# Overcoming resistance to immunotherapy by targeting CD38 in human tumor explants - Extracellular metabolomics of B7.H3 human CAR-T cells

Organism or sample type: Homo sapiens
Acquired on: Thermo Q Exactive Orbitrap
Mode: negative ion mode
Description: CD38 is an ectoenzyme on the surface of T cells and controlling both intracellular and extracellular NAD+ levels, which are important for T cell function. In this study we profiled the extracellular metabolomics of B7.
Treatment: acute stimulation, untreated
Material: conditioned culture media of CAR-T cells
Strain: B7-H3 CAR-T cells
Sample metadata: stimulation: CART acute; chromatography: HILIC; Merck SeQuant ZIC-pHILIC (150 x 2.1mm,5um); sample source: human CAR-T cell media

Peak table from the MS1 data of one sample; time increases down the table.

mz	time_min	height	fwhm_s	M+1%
365.036	12.49	5.0e5	11	13
163.025	12.51	8.2e5	21	-
381.048	12.51	7.8e5	21	14
91.040	12.51	5.5e5	256	-
277.056	12.51	4.7e5	14	11
285.154	12.53	5.6e5	14	12
261.025	12.55	7.0e5	14	12
305.047	12.55	6.1e5	15	-
317.062	12.61	1.1e6	14	12
363.037	12.66	5.8e5	25	-
175.024	12.68	5.8e5	33	7
286.911	12.72	4.0e5	28	-
311.001	12.72	3.7e5	11	24
335.062	12.72	3.3e5	45	-
208.934	12.74	1.3e6	35	-
210.931	12.74	5.9e5	30	-
319.030	12.76	1.4e6	12	11
333.046	12.80	6.2e5	24	15
159.114	12.84	7.4e5	17	7
259.045	12.84	5.5e5	15	12
336.898	12.84	4.4e5	50	-
313.004	12.84	3.3e5	42	-
174.947	12.86	4.1e5	48	-
427.053	12.92	3.3e5	13	16
147.030	12.94	1.7e6	13	5
238.967	13.00	2.9e5	21	-
261.025	13.02	1.1e6	20	12
113.024	13.06	1.3e6	25	-
143.035	13.06	7.4e5	49	-
117.986	13.08	6.6e5	23	-
276.931	13.08	3.7e5	88	-
298.913	13.10	3.1e5	76	-
381.031	13.16	6.6e5	14	15
323.146	13.30	5.2e5	16	-
240.053	13.30	5.0e5	9	-
162.960	13.30	3.1e5	59	-
194.905	13.32	1.5e6	40	-
485.198	13.32	3.4e5	18	24
272.883	13.32	3.2e5	25	-
159.030	13.33	4.3e5	14	-
